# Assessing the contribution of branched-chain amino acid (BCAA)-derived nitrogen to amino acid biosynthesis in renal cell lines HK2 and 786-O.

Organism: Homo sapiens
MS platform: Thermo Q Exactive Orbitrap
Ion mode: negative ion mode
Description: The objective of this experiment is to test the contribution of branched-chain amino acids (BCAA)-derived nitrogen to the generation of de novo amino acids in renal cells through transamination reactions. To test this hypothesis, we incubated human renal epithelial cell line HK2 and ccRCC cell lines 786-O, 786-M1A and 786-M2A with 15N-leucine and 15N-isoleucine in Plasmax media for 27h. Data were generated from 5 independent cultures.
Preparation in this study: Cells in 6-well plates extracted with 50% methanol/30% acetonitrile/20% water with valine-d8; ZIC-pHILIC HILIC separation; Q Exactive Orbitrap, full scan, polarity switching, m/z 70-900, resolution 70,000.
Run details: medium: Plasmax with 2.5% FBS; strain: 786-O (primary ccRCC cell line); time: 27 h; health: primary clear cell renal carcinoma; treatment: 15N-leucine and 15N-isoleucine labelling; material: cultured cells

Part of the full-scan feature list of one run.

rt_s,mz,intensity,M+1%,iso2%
448,100.985,1.1e6,-,-
451,182.031,8.9e5,6,-
453,167.836,3.0e6,-,-
453,123.902,1.2e6,-,-
456,87.045,1.2e6,-,-
457,91.022,1.3e6,-,-
457,100.985,1.1e6,-,-
462,123.902,1.4e6,-,-
463,217.048,2.7e6,7,34
465,87.045,1.2e6,-,-
465,102.056,1.0e6,-,-
467,181.071,2.0e6,6,-
468,123.902,1.7e6,-,-
470,143.107,1.1e6,-,-
471,91.022,1.2e6,-,-
472,123.902,1.8e6,-,-
474,87.045,1.1e6,-,-
481,94.980,6.1e6,-,-
481,87.045,1.1e6,-,-
481,157.123,1.0e6,-,-
482,245.042,3.8e6,7,2
485,100.985,1.3e6,1,-
486,123.902,1.9e6,-,-
486,91.022,1.3e6,-,-
489,87.045,1.1e6,-,-
491,91.022,1.2e6,-,-
499,166.054,1.8e6,-,-
502,91.022,1.3e6,-,-
503,123.902,1.7e6,-,-
507,195.050,1.9e6,-,-
507,123.902,1.8e6,-,-
507,154.947,8.9e5,-,-
514,100.985,1.3e6,-,-
517,154.947,9.0e5,-,-
525,259.090,1.1e6,8,-
526,298.113,2.7e6,10,2
526,91.022,1.3e6,-,-
529,265.047,9.9e5,6,4
530,118.051,1.3e7,-,-
530,292.015,2.0e6,-,-
530,91.022,1.3e6,-,-
533,271.003,4.5e6,-,-
533,115.076,1.5e6,-,-
533,87.045,1.0e6,-,-
535,101.060,1.4e6,-,-
539,124.007,1.0e8,2,5
539,249.021,3.5e6,4,9
539,93.034,2.2e6,-,-
541,91.022,1.4e6,-,-
541,143.107,1.1e6,-,-
541,157.123,1.0e6,-,-
544,304.070,1.4e6,10,5
546,297.971,3.9e6,-,-
546,157.123,1.1e6,-,-
547,375.949,1.6e6,17,14
551,208.984,9.5e5,-,-
552,130.050,1.0e6,-,-
552,154.947,9.9e5,-,-
557,194.905,1.3e6,-,-
557,232.924,1.2e6,-,-
559,88.040,4.0e6,3,-
560,130.050,1.4e6,6,-
564,123.902,1.6e6,-,-
564,87.045,1.1e6,9,-
565,118.051,3.3e6,-,-
566,94.980,8.6e6,-,-
567,154.062,3.1e7,7,-
567,88.040,1.2e7,3,1
567,152.043,1.4e6,5,8
567,157.123,1.2e6,-,-
569,130.062,8.9e6,4,1
569,283.113,2.5e6,9,-
570,307.113,1.1e6,10,-
571,239.139,8.6e5,15,-
572,154.061,3.3e7,7,1
572,387.164,2.6e6,13,2
572,115.076,1.6e6,-,-
575,256.095,3.3e6,8,1
575,192.987,9.3e5,2,-
576,318.095,2.3e7,10,2
576,171.006,1.5e7,3,1
576,197.021,2.6e6,6,-
576,115.076,1.5e6,-,-
577,123.902,2.0e6,-,-
577,87.045,1.1e6,-,-
587,94.980,8.5e6,-,-
587,195.050,9.9e5,7,-
589,91.022,1.3e6,4,4
591,154.947,1.4e6,-,-
592,100.985,1.6e6,-,-
592,87.045,1.1e6,-,-
594,96.969,1.0e6,-,-
594,208.934,9.5e5,-,-
596,91.022,1.3e6,-,-
599,94.980,7.8e6,-,-
603,157.123,1.1e6,-,-
604,145.061,3.9e7,0,1
604,313.112,2.2e6,12,-
604,127.051,1.8e6,7,-
604,167.043,1.4e6,5,-
